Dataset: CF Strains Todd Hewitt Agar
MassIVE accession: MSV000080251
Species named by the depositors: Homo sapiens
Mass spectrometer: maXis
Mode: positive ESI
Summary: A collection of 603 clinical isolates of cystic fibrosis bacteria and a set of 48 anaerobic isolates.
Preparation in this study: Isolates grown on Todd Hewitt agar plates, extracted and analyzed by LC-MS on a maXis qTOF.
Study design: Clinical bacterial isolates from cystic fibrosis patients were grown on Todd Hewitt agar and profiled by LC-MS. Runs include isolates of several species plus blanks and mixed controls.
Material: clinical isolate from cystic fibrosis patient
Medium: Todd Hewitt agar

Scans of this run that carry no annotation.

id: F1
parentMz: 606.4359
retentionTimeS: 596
MZ: [172.1101, 189.1226, 217.1225, 231.1355, 235.1352, 258.1510, 276.1572, 277.1612, 304.1587, 322.1624, 323.1782, 336.1813, 337.1862, 364.1762, 365.1750, 434.2874, 495.3135, 545.4611, 603.4047, 603.4421, 604.4055, 606.4297]
h: [15, 34, 32, 16, 46, 53, 100, 19, 22, 56, 21, 69, 20, 16, 18, 30, 16, 16, 23, 17, 29, 51]

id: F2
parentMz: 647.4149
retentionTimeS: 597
MZ: [117.0895, 130.1591, 157.1277, 161.0958, 181.0780, 234.9682, 235.1348, 236.1413, 245.1193, 263.1268, 264.1396, 281.1364, 294.2872, 358.2408, 429.2887, 495.0669, 586.4521, 587.3959, 588.3979, 644.4386, 644.5137, 647.4078]
h: [15, 14, 23, 15, 15, 16, 18, 15, 14, 42, 15, 32, 15, 13, 21, 16, 15, 22, 14, 23, 14, 100]

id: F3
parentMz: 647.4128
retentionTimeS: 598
MZ: [123.1417, 146.1106, 157.1230, 159.0838, 215.1586, 217.1167, 223.1073, 235.1321, 251.0845, 263.1340, 269.2433, 281.1391, 344.2666, 365.2131, 437.1798, 475.2618, 477.2939, 536.3085, 587.3940, 588.4080, 645.4963, 647.4147]
h: [11, 12, 10, 12, 9, 11, 9, 28, 12, 8, 9, 18, 9, 10, 9, 15, 9, 14, 14, 24, 21, 100]

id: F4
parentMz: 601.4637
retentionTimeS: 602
MZ: [84.9475, 148.1142, 162.0535, 191.1067, 215.0913, 243.1996, 272.1605, 329.1831, 331.2097, 347.0048, 385.2779, 397.1759, 403.3565, 409.3675, 430.3355, 477.3193, 499.3489, 501.4390, 598.4829, 599.4250, 599.4614, 601.4647]
h: [7, 12, 12, 12, 12, 7, 9, 8, 10, 9, 8, 8, 11, 12, 8, 8, 10, 9, 10, 8, 18, 100]

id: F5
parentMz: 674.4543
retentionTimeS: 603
MZ: [100.0741, 101.0954, 143.1221, 147.1044, 156.1389, 170.1530, 200.1662, 201.1674, 219.0627, 228.9039, 239.0962, 239.2412, 251.2289, 313.1768, 337.8193, 402.8811, 449.2949, 499.3307, 561.3176, 574.3730, 670.9260, 674.4579]
h: [17, 15, 16, 16, 41, 21, 26, 16, 20, 21, 15, 16, 15, 19, 18, 16, 15, 15, 17, 29, 18, 100]

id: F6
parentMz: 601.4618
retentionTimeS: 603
MZ: [95.0502, 98.0958, 180.9762, 197.0094, 206.1165, 222.1067, 271.2394, 284.8122, 291.2290, 308.8087, 322.1680, 387.1606, 401.1313, 421.2489, 424.7448, 505.2607, 537.2962, 540.3602, 590.9034, 598.3881, 599.4651, 601.4633]
h: [8, 11, 10, 9, 11, 9, 9, 9, 9, 11, 10, 9, 12, 8, 8, 10, 9, 10, 9, 11, 14, 100]

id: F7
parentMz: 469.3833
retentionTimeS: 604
MZ: [154.0836, 200.8648, 215.1408, 225.1719, 240.1555, 242.0074, 243.2833, 262.8230, 275.1728, 280.8174, 283.2645, 306.2014, 326.3111, 343.9711, 425.2165, 428.2266, 431.2927, 449.4596, 466.3556, 466.4372, 467.8167, 469.3864]
h: [7, 8, 5, 6, 5, 6, 7, 6, 6, 5, 7, 5, 6, 5, 5, 8, 6, 5, 7, 7, 15, 100]

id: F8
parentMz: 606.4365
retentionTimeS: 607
MZ: [117.0875, 155.0775, 176.1130, 216.0694, 235.1325, 243.0791, 258.1775, 262.1471, 276.1581, 277.1613, 280.1475, 281.1378, 304.1550, 305.1543, 322.1647, 323.1667, 434.2916, 435.2997, 547.4124, 603.4133, 604.4167, 606.4362]
h: [7, 6, 8, 13, 9, 6, 6, 8, 35, 10, 6, 6, 21, 7, 100, 17, 36, 8, 6, 7, 6, 15]

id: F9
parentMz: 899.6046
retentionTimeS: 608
MZ: [90.9765, 132.1012, 133.0809, 195.0033, 200.1250, 212.8990, 219.1739, 229.1411, 243.1319, 252.1601, 272.0758, 285.8339, 311.2564, 423.2316, 447.3810, 595.0005, 639.4355, 765.8579, 784.5825, 794.6375, 895.5515, 899.6044]
h: [13, 16, 10, 13, 10, 11, 37, 12, 11, 13, 15, 12, 13, 12, 10, 10, 10, 10, 15, 12, 11, 100]

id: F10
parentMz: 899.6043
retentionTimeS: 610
MZ: [134.0918, 145.0864, 154.0839, 195.0059, 217.1197, 219.1730, 219.2015, 225.2170, 320.1856, 339.1038, 407.1749, 458.9674, 511.3348, 550.9630, 659.3407, 693.7231, 735.4937, 739.5265, 754.5280, 816.0606, 896.5281, 899.6043]
h: [12, 10, 11, 13, 11, 28, 13, 13, 14, 25, 10, 10, 14, 10, 11, 13, 14, 11, 11, 14, 13, 100]

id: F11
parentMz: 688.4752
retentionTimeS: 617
MZ: [157.1210, 216.1398, 233.0823, 244.1381, 251.0940, 260.1262, 262.1427, 290.1398, 308.1510, 309.1604, 433.2586, 516.3273, 574.3344, 576.3565, 626.4445, 628.4579, 629.4565, 685.4341, 685.5577, 686.4591, 686.5835, 688.4758]
h: [6, 4, 4, 4, 11, 5, 4, 7, 14, 5, 6, 8, 4, 5, 4, 18, 7, 10, 4, 19, 5, 100]

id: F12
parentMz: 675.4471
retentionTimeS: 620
MZ: [87.0447, 95.0832, 117.0886, 155.0115, 157.1222, 177.1182, 178.1288, 196.0035, 233.1718, 244.1803, 269.1875, 405.0151, 420.3605, 421.2781, 510.5523, 522.0344, 523.4570, 577.5093, 603.1834, 672.9776, 673.5018, 675.4562]
h: [16, 15, 16, 16, 38, 15, 20, 15, 25, 19, 16, 17, 18, 16, 16, 18, 15, 22, 16, 16, 27, 100]

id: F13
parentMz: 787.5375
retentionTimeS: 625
MZ: [87.0418, 135.0002, 203.1230, 215.0448, 229.1436, 231.1113, 248.0944, 284.1723, 473.2632, 526.2858, 564.3890, 573.4026, 619.2104, 620.9281, 727.5195, 728.5198, 763.5042, 784.5502, 785.5245, 785.8350, 786.0166, 787.5428]
h: [15, 14, 14, 17, 17, 15, 18, 17, 14, 14, 14, 15, 14, 15, 44, 21, 14, 15, 100, 14, 89, 83]

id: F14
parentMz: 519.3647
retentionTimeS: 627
MZ: [134.0273, 137.1335, 157.0840, 158.9584, 184.8832, 184.9805, 187.2260, 200.1023, 235.0538, 237.1523, 295.1151, 297.1248, 307.1069, 407.2422, 408.2499, 427.1253, 440.4821, 459.3422, 461.3554, 465.2278, 517.3609, 519.3652]
h: [12, 13, 13, 12, 10, 12, 12, 11, 10, 10, 21, 11, 15, 42, 13, 10, 14, 12, 10, 13, 15, 100]

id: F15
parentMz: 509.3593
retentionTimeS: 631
MZ: [95.0873, 135.0073, 176.0653, 198.8698, 216.9243, 256.2676, 283.2644, 315.0204, 318.7964, 326.8147, 344.0935, 371.1640, 373.1237, 379.8274, 381.2933, 385.3801, 397.3114, 449.1908, 467.3187, 495.0988, 507.3329, 509.3633]
h: [17, 25, 17, 15, 16, 28, 14, 14, 17, 13, 15, 25, 15, 16, 15, 16, 22, 14, 13, 15, 28, 100]

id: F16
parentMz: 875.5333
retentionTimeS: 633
MZ: [157.1039, 176.0678, 215.1670, 216.9163, 273.2042, 319.2075, 398.9248, 401.0559, 403.1886, 427.1165, 536.7759, 546.6309, 559.5013, 642.4257, 661.3727, 685.4373, 790.4604, 856.2037, 872.5934, 873.5364, 873.5821, 875.5294]
h: [11, 14, 9, 11, 12, 10, 12, 11, 11, 9, 9, 9, 12, 9, 9, 10, 9, 9, 10, 9, 19, 100]

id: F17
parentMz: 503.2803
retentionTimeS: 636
MZ: [135.0089, 140.9586, 153.0584, 176.0674, 184.8878, 217.1158, 227.1114, 245.1123, 252.9675, 357.2057, 367.2774, 390.2726, 401.2579, 437.1821, 445.3292, 455.4204, 457.2770, 457.3400, 458.2784, 484.4935, 501.3466, 503.2832]
h: [10, 10, 12, 10, 11, 10, 10, 12, 11, 11, 11, 12, 10, 10, 10, 10, 12, 12, 17, 17, 15, 100]

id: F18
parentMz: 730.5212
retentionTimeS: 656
MZ: [97.0649, 158.8054, 163.0775, 195.0018, 205.1133, 242.8432, 298.9434, 309.0991, 316.0757, 369.2279, 435.0247, 560.4754, 567.9882, 582.7798, 616.3736, 673.4675, 675.1401, 727.2886, 727.4676, 728.4619, 728.5078, 730.5231]
h: [12, 12, 12, 15, 12, 13, 12, 13, 12, 12, 12, 12, 12, 12, 12, 13, 12, 12, 20, 12, 33, 100]

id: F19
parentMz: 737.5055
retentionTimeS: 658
MZ: [145.9955, 162.0564, 193.0953, 194.0938, 195.1033, 198.9232, 221.0851, 239.0966, 240.1006, 287.2068, 297.1800, 369.1141, 391.2826, 465.2069, 562.3466, 625.3753, 733.4929, 733.9901, 734.4889, 735.4977, 735.6561, 737.5027]
h: [11, 16, 11, 10, 10, 11, 19, 11, 10, 10, 10, 10, 11, 10, 10, 10, 17, 23, 36, 100, 11, 18]

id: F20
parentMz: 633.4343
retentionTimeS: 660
MZ: [87.0419, 135.0016, 158.9658, 162.0742, 169.0467, 174.0510, 195.0756, 217.0848, 242.0824, 298.1542, 342.8633, 359.8427, 465.0099, 468.2220, 501.4448, 512.3521, 521.3126, 523.3213, 525.5026, 628.2574, 631.4051, 633.4365]
h: [15, 13, 16, 15, 12, 12, 15, 17, 16, 12, 12, 17, 13, 12, 17, 12, 34, 17, 12, 14, 45, 100]

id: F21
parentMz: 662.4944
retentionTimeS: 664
MZ: [96.0878, 126.1329, 158.9729, 162.0480, 163.0745, 163.1456, 191.0309, 213.9639, 215.0586, 216.9255, 219.9577, 240.8578, 261.1652, 284.8821, 293.1893, 336.1823, 337.1613, 431.2999, 550.3748, 551.3262, 551.3683, 662.4896]
h: [15, 16, 16, 14, 13, 16, 17, 14, 17, 12, 13, 17, 18, 12, 13, 22, 22, 14, 16, 19, 14, 100]

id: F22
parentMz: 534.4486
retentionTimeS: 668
MZ: [123.1198, 135.0044, 148.0419, 164.0720, 176.0736, 194.0274, 228.1024, 229.1153, 242.2146, 262.8140, 267.2054, 270.2425, 270.3080, 271.2456, 272.2521, 282.2804, 283.2776, 318.7965, 495.3512, 531.2692, 532.3099, 534.4520]
h: [6, 6, 6, 6, 6, 5, 6, 5, 5, 6, 8, 100, 7, 42, 7, 32, 5, 6, 7, 7, 5, 31]

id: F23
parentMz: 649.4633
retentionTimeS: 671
MZ: [149.0573, 167.0676, 195.0647, 213.0477, 213.0757, 214.0793, 229.0652, 231.0878, 305.1713, 365.1902, 425.2105, 475.3005, 477.3186, 478.3286, 535.3209, 536.3243, 537.3376, 538.3397, 589.4476, 590.4391, 647.4471, 649.4635]
h: [3, 3, 6, 3, 22, 6, 4, 3, 3, 4, 3, 2, 3, 4, 9, 5, 19, 7, 8, 10, 31, 100]

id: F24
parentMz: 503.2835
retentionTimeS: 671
MZ: [107.9683, 135.0113, 162.9959, 165.0786, 172.0390, 175.0387, 184.8906, 202.9943, 206.1190, 273.0919, 299.0045, 313.2784, 326.8887, 338.0563, 371.1576, 376.2157, 399.2417, 458.2857, 486.1930, 497.0624, 501.3222, 503.2807]
h: [16, 15, 12, 18, 13, 21, 12, 12, 11, 11, 12, 12, 12, 15, 13, 13, 11, 17, 12, 11, 12, 100]

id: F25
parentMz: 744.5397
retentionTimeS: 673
MZ: [158.9761, 195.0022, 234.1443, 251.0929, 263.1458, 280.1559, 308.1516, 309.1507, 381.2247, 460.2601, 572.3892, 573.3895, 630.4000, 632.4034, 666.5217, 682.4996, 684.5170, 685.5213, 687.4769, 688.5098, 742.5208, 744.5391]
h: [3, 5, 5, 6, 3, 4, 8, 6, 3, 3, 6, 4, 5, 6, 4, 3, 20, 10, 7, 5, 16, 100]

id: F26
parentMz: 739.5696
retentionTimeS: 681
MZ: [111.1102, 193.1308, 234.1461, 262.1404, 288.1232, 308.1479, 309.1540, 324.1429, 324.1922, 325.1522, 363.9069, 475.0158, 575.4276, 576.4408, 630.4175, 661.4700, 682.5052, 684.5051, 735.4521, 736.4497, 736.9921, 737.4619]
h: [14, 15, 20, 23, 15, 100, 15, 26, 17, 14, 15, 14, 24, 22, 14, 15, 17, 33, 17, 35, 14, 24]

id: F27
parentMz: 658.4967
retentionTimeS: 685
MZ: [178.0772, 207.0654, 225.0756, 366.3076, 432.2278, 434.2449, 435.2485, 435.2808, 497.6769, 535.6174, 544.3568, 545.3611, 546.3707, 546.4581, 547.3724, 548.3805, 549.3292, 549.3950, 601.4354, 625.4148, 656.4810, 658.4971]
h: [2, 5, 6, 2, 4, 7, 3, 3, 2, 2, 9, 2, 17, 2, 5, 4, 4, 3, 2, 2, 32, 100]

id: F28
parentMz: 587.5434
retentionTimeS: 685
MZ: [95.0478, 117.1275, 158.9648, 171.0724, 175.0381, 176.0615, 182.8951, 191.0137, 209.1978, 240.1756, 252.8751, 288.1552, 296.8965, 316.0914, 319.0352, 333.8902, 447.3311, 450.9036, 485.1661, 557.8348, 585.2792, 587.5403]
h: [7, 8, 8, 9, 7, 10, 7, 8, 10, 8, 8, 7, 7, 8, 7, 7, 8, 8, 8, 8, 8, 100]

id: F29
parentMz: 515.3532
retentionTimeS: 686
MZ: [54.0117, 107.9662, 175.0375, 176.0885, 183.9700, 187.0594, 226.9467, 230.9714, 236.2155, 283.2592, 295.1873, 299.1763, 300.7911, 311.2957, 417.9662, 457.2857, 471.2718, 473.2484, 513.3756, 513.4102, 513.5126, 515.3507]
h: [16, 12, 12, 14, 12, 17, 12, 14, 13, 23, 14, 15, 13, 18, 13, 14, 13, 13, 12, 13, 19, 100]

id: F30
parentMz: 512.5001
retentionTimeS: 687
MZ: [107.9724, 161.0171, 162.0455, 175.0332, 216.9225, 229.9845, 256.2598, 283.2585, 284.2719, 290.2319, 303.0225, 311.2969, 324.9041, 342.9865, 355.3521, 379.0163, 379.1788, 447.0131, 469.3726, 475.2918, 509.8081, 512.5021]
h: [38, 40, 36, 48, 50, 41, 68, 62, 39, 39, 39, 39, 37, 37, 40, 38, 37, 36, 54, 46, 50, 100]

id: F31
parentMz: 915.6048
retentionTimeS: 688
MZ: [134.9980, 163.0574, 185.8874, 226.9536, 239.0910, 243.9352, 248.0164, 273.1850, 278.8789, 355.0164, 360.1816, 430.9135, 477.3025, 495.3373, 551.5090, 640.4128, 678.9894, 790.9760, 860.9421, 911.1285, 911.6039, 915.5984]
h: [16, 21, 16, 17, 14, 17, 14, 18, 18, 16, 17, 14, 15, 19, 17, 18, 16, 15, 16, 19, 18, 100]

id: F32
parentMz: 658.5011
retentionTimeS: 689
MZ: [123.1261, 197.0858, 223.0992, 225.0760, 226.0856, 321.1070, 355.2182, 360.1886, 377.1888, 416.2401, 432.2479, 434.2524, 435.2617, 545.3615, 546.3753, 546.4579, 547.3762, 549.3306, 601.4365, 656.4781, 656.5605, 658.4999]
h: [1, 1, 1, 4, 1, 1, 1, 1, 1, 1, 2, 3, 3, 2, 31, 2, 9, 3, 2, 4, 2, 100]

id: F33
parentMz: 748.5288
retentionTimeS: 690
MZ: [187.0700, 194.9996, 244.9222, 252.8755, 270.9799, 284.1540, 376.8940, 554.4005, 579.1309, 619.3438, 666.5062, 688.5157, 689.5089, 702.3979, 704.3971, 709.3767, 710.3760, 711.3756, 744.5233, 745.5286, 745.6437, 748.5247]
h: [16, 15, 15, 17, 20, 22, 16, 14, 15, 17, 19, 67, 28, 19, 25, 55, 24, 23, 48, 21, 18, 100]

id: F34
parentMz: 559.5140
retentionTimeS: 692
MZ: [135.0063, 167.0327, 226.9492, 242.9628, 255.1502, 262.1517, 284.9150, 287.2957, 337.1650, 346.7438, 357.1937, 374.2700, 449.2799, 457.2668, 458.3258, 516.3198, 520.1439, 536.3174, 548.3587, 551.8603, 557.4302, 559.5147]
h: [8, 9, 20, 8, 8, 7, 9, 7, 12, 9, 11, 8, 19, 12, 7, 9, 7, 7, 10, 9, 10, 100]

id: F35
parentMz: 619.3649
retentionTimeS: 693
MZ: [76.8917, 132.1028, 174.0552, 176.0584, 185.1150, 218.9181, 238.8934, 259.0363, 302.9913, 311.1777, 314.0916, 359.1659, 393.0257, 396.4421, 398.4316, 549.3939, 616.4934, 616.5747, 617.2802, 617.4572, 617.5254, 619.3607]
h: [10, 12, 11, 9, 11, 9, 9, 9, 10, 8, 10, 11, 8, 9, 9, 11, 10, 11, 9, 16, 9, 100]

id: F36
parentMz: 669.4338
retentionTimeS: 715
MZ: [87.0472, 95.0832, 117.0895, 158.9708, 200.1243, 203.1308, 226.9530, 242.9300, 280.1649, 288.1975, 298.0264, 414.8397, 438.7810, 465.3688, 474.8599, 495.3190, 498.9758, 554.3598, 605.5029, 606.5065, 667.7071, 669.4377]
h: [9, 10, 10, 10, 12, 10, 20, 10, 10, 11, 10, 9, 9, 9, 11, 10, 10, 10, 15, 10, 12, 100]

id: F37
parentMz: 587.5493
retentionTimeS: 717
MZ: [121.9644, 123.1175, 134.0181, 138.0222, 158.9627, 166.1999, 175.0383, 176.0603, 216.9270, 226.9610, 284.8130, 310.8111, 316.9321, 321.0187, 408.2830, 418.2513, 443.3367, 474.3126, 530.3742, 536.3627, 566.8716, 587.5467]
h: [18, 14, 15, 15, 15, 15, 15, 17, 40, 19, 14, 17, 18, 16, 15, 21, 16, 28, 32, 17, 17, 100]

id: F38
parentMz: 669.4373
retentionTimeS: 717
MZ: [53.8966, 87.0437, 108.9522, 128.0654, 134.9865, 226.9492, 256.2423, 274.0598, 298.0105, 312.0412, 336.9074, 355.2527, 364.9955, 386.2509, 391.0596, 398.0170, 462.9712, 466.8762, 467.8216, 605.5303, 667.4123, 669.4406]
h: [14, 18, 18, 21, 18, 59, 15, 15, 16, 15, 20, 16, 25, 19, 19, 15, 14, 16, 16, 14, 15, 100]

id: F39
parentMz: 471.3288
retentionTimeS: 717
MZ: [58.0682, 90.9784, 135.0050, 164.0516, 176.0661, 185.8957, 210.0428, 218.9162, 228.2344, 242.3049, 263.0653, 265.0681, 266.1632, 287.1663, 368.3429, 387.2165, 402.3358, 425.3015, 427.3023, 433.3479, 469.3778, 471.3299]
h: [10, 12, 15, 11, 13, 14, 15, 11, 13, 10, 12, 15, 10, 11, 11, 10, 19, 12, 10, 10, 14, 100]

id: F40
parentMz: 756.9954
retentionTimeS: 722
MZ: [117.0917, 157.1110, 200.1208, 208.8917, 216.9204, 229.1390, 233.1747, 263.9427, 271.0304, 316.1996, 346.0281, 384.8647, 398.9134, 420.8811, 430.9186, 450.0755, 493.9488, 505.7621, 712.3683, 754.5233, 754.5967, 755.4619]
h: [77, 59, 70, 59, 55, 80, 57, 66, 67, 52, 63, 53, 53, 100, 54, 63, 61, 64, 55, 55, 53, 65]

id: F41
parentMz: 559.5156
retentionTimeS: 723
MZ: [122.1023, 158.9593, 158.9805, 175.0324, 213.1216, 218.9595, 226.9521, 243.1186, 252.9715, 261.0627, 268.8258, 270.2494, 291.8669, 411.7675, 413.9649, 478.3919, 482.5009, 515.4232, 521.3615, 557.4492, 557.5321, 559.5135]
h: [14, 13, 11, 13, 13, 13, 20, 13, 13, 14, 12, 12, 11, 11, 12, 16, 11, 12, 14, 14, 18, 100]

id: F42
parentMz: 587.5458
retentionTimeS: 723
MZ: [80.9499, 130.1634, 132.9818, 135.0045, 190.9321, 216.9257, 218.9625, 237.1853, 282.3080, 290.1205, 314.0990, 318.1141, 384.9066, 395.1850, 411.1546, 414.7783, 475.3358, 504.2599, 584.9115, 585.4433, 585.5251, 587.5462]
h: [11, 10, 12, 17, 12, 20, 14, 10, 11, 11, 11, 10, 12, 11, 11, 10, 10, 10, 11, 16, 13, 100]

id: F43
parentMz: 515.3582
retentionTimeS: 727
MZ: [104.9967, 139.0779, 162.0543, 174.9389, 175.1546, 176.0723, 178.0606, 208.8897, 211.0414, 256.2605, 274.1824, 274.2746, 283.2660, 283.3195, 291.3223, 319.0565, 390.6795, 425.6573, 479.3825, 512.2900, 513.3998, 515.3581]
h: [16, 14, 14, 11, 11, 22, 11, 11, 11, 19, 12, 12, 42, 14, 15, 11, 13, 13, 12, 12, 18, 100]

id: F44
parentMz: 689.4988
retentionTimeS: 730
MZ: [87.0456, 99.0811, 117.1027, 133.1062, 134.9866, 158.9687, 203.1285, 210.0458, 216.9205, 226.9478, 226.9779, 243.9448, 255.1522, 276.1637, 284.9608, 301.0686, 415.2498, 468.1832, 504.3915, 577.3774, 686.2307, 689.5026]
h: [14, 12, 12, 11, 15, 19, 13, 10, 12, 14, 15, 13, 13, 12, 11, 13, 14, 10, 11, 25, 12, 100]

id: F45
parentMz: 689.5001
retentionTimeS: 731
MZ: [80.9486, 135.0046, 155.1474, 162.0543, 176.0631, 177.0540, 216.9252, 226.9539, 242.0705, 249.9842, 352.7963, 389.3369, 418.9861, 465.2501, 503.0230, 519.3606, 577.3824, 578.3754, 621.4706, 627.3671, 681.3406, 689.5009]
h: [10, 13, 9, 9, 10, 8, 19, 19, 9, 11, 8, 12, 12, 10, 9, 8, 42, 12, 9, 9, 9, 100]

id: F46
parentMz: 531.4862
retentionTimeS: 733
MZ: [90.9745, 120.9896, 158.9669, 162.0476, 176.0368, 176.0737, 187.0279, 192.9221, 223.9424, 226.9465, 249.1484, 270.9787, 278.1298, 289.8918, 316.8087, 330.2383, 349.1237, 465.3265, 487.2704, 493.3538, 509.3329, 531.4885]
h: [11, 11, 17, 10, 11, 15, 13, 10, 11, 21, 10, 12, 13, 10, 11, 12, 13, 11, 11, 11, 14, 100]

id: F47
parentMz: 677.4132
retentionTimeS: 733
MZ: [158.9638, 176.0640, 191.1804, 213.1662, 226.9547, 250.9748, 269.9685, 271.0638, 405.9652, 439.2182, 464.0205, 471.2469, 482.5252, 495.2632, 519.2329, 524.6010, 585.5301, 614.5657, 640.8923, 675.4424, 675.5629, 677.4059]
h: [18, 24, 17, 19, 14, 16, 14, 15, 15, 15, 17, 14, 15, 15, 14, 16, 16, 15, 15, 18, 21, 100]

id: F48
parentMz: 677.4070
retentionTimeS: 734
MZ: [135.0030, 162.0157, 162.0502, 174.0507, 175.0329, 175.9599, 194.2349, 244.9484, 264.9126, 270.9679, 272.0272, 293.2173, 335.0451, 383.0029, 389.2491, 483.8219, 495.2664, 513.4316, 652.9956, 675.4538, 675.5516, 677.4083]
h: [14, 14, 12, 11, 11, 13, 11, 12, 12, 13, 21, 12, 14, 11, 11, 12, 13, 11, 13, 18, 13, 100]

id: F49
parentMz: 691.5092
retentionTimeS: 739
MZ: [158.9629, 176.0648, 185.1151, 200.9489, 204.9762, 216.9223, 226.9521, 282.3178, 284.9493, 342.3904, 362.9283, 420.9466, 467.2540, 469.3085, 533.3857, 575.4962, 577.3711, 578.3802, 579.3802, 660.4055, 689.4941, 691.5108]
h: [4, 4, 4, 4, 4, 5, 8, 4, 4, 4, 4, 4, 4, 4, 5, 4, 9, 5, 10, 4, 35, 100]

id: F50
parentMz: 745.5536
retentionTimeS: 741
MZ: [115.0712, 162.0475, 184.8900, 195.0090, 224.0593, 226.9495, 262.1805, 266.1839, 266.9369, 271.9982, 386.7325, 413.2840, 511.3357, 522.3145, 633.4292, 634.4460, 679.2438, 701.4261, 702.4211, 707.4513, 741.4849, 745.5525]
h: [12, 10, 14, 14, 11, 18, 11, 10, 11, 12, 10, 12, 12, 16, 20, 12, 12, 12, 17, 10, 11, 100]

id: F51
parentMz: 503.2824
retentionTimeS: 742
MZ: [111.0387, 133.1033, 134.0199, 135.0021, 147.9324, 148.0340, 162.0459, 176.0635, 184.9799, 191.0172, 198.0848, 204.0579, 228.9548, 270.1369, 298.9727, 305.1616, 437.2340, 458.2637, 486.0968, 490.4896, 501.3636, 503.2804]
h: [10, 12, 8, 8, 8, 9, 10, 9, 8, 9, 8, 10, 9, 10, 9, 9, 10, 10, 10, 12, 17, 100]

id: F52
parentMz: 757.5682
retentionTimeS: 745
MZ: [135.0094, 147.0727, 216.9264, 216.9818, 218.9246, 225.0498, 239.0934, 267.0002, 299.0663, 344.9674, 355.0692, 416.0317, 418.0440, 420.8854, 429.0872, 431.0839, 481.3191, 503.1031, 689.4963, 754.5345, 755.5266, 757.5651]
h: [13, 13, 13, 13, 25, 14, 18, 13, 22, 14, 22, 22, 16, 20, 27, 17, 15, 19, 15, 17, 15, 100]

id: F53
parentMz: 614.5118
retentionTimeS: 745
MZ: [87.0435, 118.0876, 135.0047, 156.1461, 158.9683, 175.0321, 180.9870, 216.9243, 255.2849, 265.2975, 284.2635, 310.3025, 312.0313, 312.1753, 327.8355, 342.0474, 350.3046, 505.2657, 537.3796, 584.8885, 611.3448, 614.5126]
h: [16, 13, 12, 13, 13, 21, 15, 21, 13, 18, 12, 13, 13, 19, 14, 12, 100, 15, 14, 13, 15, 51]

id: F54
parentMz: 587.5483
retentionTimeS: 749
MZ: [80.9467, 90.9739, 91.9939, 153.0962, 158.9620, 163.0704, 175.0387, 176.0640, 208.8922, 216.9234, 218.9223, 226.9524, 232.8922, 244.9769, 318.9885, 362.3360, 380.9522, 383.1476, 384.2925, 479.1423, 536.8468, 587.5503]
h: [11, 11, 14, 13, 23, 16, 12, 17, 13, 13, 11, 36, 13, 12, 11, 12, 12, 12, 15, 13, 14, 100]

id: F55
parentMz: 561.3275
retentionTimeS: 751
MZ: [107.9669, 149.0234, 158.9614, 168.8919, 200.9728, 226.8764, 226.9513, 256.9084, 268.8202, 270.2386, 288.0874, 300.0524, 308.0074, 358.9463, 365.0623, 515.3212, 556.9770, 558.4324, 559.3112, 559.3842, 559.5200, 561.3298]
h: [13, 14, 14, 13, 15, 14, 20, 17, 18, 16, 15, 15, 15, 14, 14, 35, 16, 14, 18, 53, 100, 57]

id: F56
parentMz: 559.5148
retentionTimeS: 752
MZ: [90.9799, 118.1348, 182.9145, 186.9969, 200.9454, 216.9210, 218.9217, 226.0283, 226.9527, 256.9576, 284.9224, 284.9795, 288.9431, 296.8941, 298.0290, 362.9283, 394.8448, 420.8825, 430.1488, 446.9249, 556.9966, 559.5153]
h: [12, 14, 12, 13, 11, 20, 16, 12, 38, 13, 10, 12, 16, 11, 11, 15, 10, 12, 13, 11, 11, 100]

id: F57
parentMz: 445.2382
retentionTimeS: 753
MZ: [90.9776, 101.9220, 107.9663, 144.9775, 158.9608, 175.0402, 176.0641, 210.0467, 230.9856, 319.0528, 341.1873, 343.2208, 345.1718, 357.1894, 358.2158, 386.2709, 399.2312, 400.2322, 443.2952, 443.3228, 443.4794, 445.2362]
h: [18, 15, 23, 11, 12, 14, 10, 9, 9, 15, 11, 12, 10, 9, 11, 9, 47, 10, 20, 11, 17, 100]

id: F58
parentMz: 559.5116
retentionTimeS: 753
MZ: [95.8926, 158.9612, 162.0524, 162.9963, 190.9037, 216.9163, 218.9154, 226.9517, 226.9877, 230.9826, 232.9628, 254.9117, 269.0096, 284.8978, 286.0397, 409.2199, 502.7630, 516.3416, 519.5222, 524.4865, 554.7446, 559.5112]
h: [11, 11, 15, 17, 12, 24, 17, 20, 12, 24, 14, 12, 12, 11, 11, 13, 12, 14, 13, 12, 12, 100]

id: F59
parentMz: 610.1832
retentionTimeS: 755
MZ: [135.0051, 167.0549, 200.9550, 221.0877, 225.0442, 252.9615, 273.9107, 281.0478, 282.0511, 285.0092, 299.0602, 301.0581, 353.1038, 355.0672, 356.0703, 357.0661, 371.8407, 373.0910, 401.9873, 415.0297, 565.6725, 607.4274]
h: [12, 18, 11, 19, 11, 13, 12, 12, 14, 46, 42, 11, 12, 100, 37, 20, 16, 12, 11, 18, 12, 12]

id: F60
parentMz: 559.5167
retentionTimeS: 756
MZ: [82.9422, 90.9772, 107.0555, 126.0262, 158.9640, 184.8913, 198.9285, 216.9253, 226.9494, 270.9813, 283.2581, 297.2549, 352.7874, 377.8420, 408.5035, 488.6876, 507.3550, 513.9813, 514.8785, 515.3099, 540.6570, 559.5151]
h: [14, 13, 13, 14, 17, 13, 11, 15, 18, 11, 12, 11, 11, 12, 11, 13, 14, 12, 11, 16, 11, 100]

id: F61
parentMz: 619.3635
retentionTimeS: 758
MZ: [90.9782, 158.9607, 159.8165, 194.0297, 216.9272, 217.0813, 225.0794, 226.9546, 262.8358, 350.3009, 379.2611, 437.2000, 490.2880, 549.4140, 573.3656, 616.5839, 617.1535, 617.3984, 617.4591, 617.5204, 617.5722, 619.3699]
h: [14, 15, 14, 13, 13, 14, 13, 21, 16, 13, 16, 12, 14, 12, 23, 28, 12, 20, 27, 12, 14, 100]

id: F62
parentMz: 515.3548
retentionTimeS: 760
MZ: [90.9744, 134.0171, 158.9672, 161.0180, 176.0660, 184.0627, 211.8446, 227.9523, 242.2896, 256.2696, 257.2646, 262.7399, 283.2634, 284.2680, 318.7879, 326.3443, 378.8249, 473.3116, 492.8943, 512.5029, 513.5043, 515.3544]
h: [16, 13, 11, 12, 11, 13, 12, 13, 12, 28, 11, 15, 27, 17, 21, 13, 13, 11, 14, 11, 11, 100]

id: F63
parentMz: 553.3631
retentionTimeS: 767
MZ: [133.0853, 177.1197, 184.8885, 296.3336, 297.2858, 297.3303, 313.1844, 314.1879, 341.1934, 417.2892, 436.3736, 459.2483, 466.2616, 474.9729, 498.0885, 515.3026, 530.8389, 532.4696, 550.6243, 551.3134, 551.3640, 551.6384]
h: [14, 11, 8, 7, 11, 12, 15, 13, 8, 9, 14, 5, 6, 12, 6, 9, 14, 10, 100, 12, 6, 30]
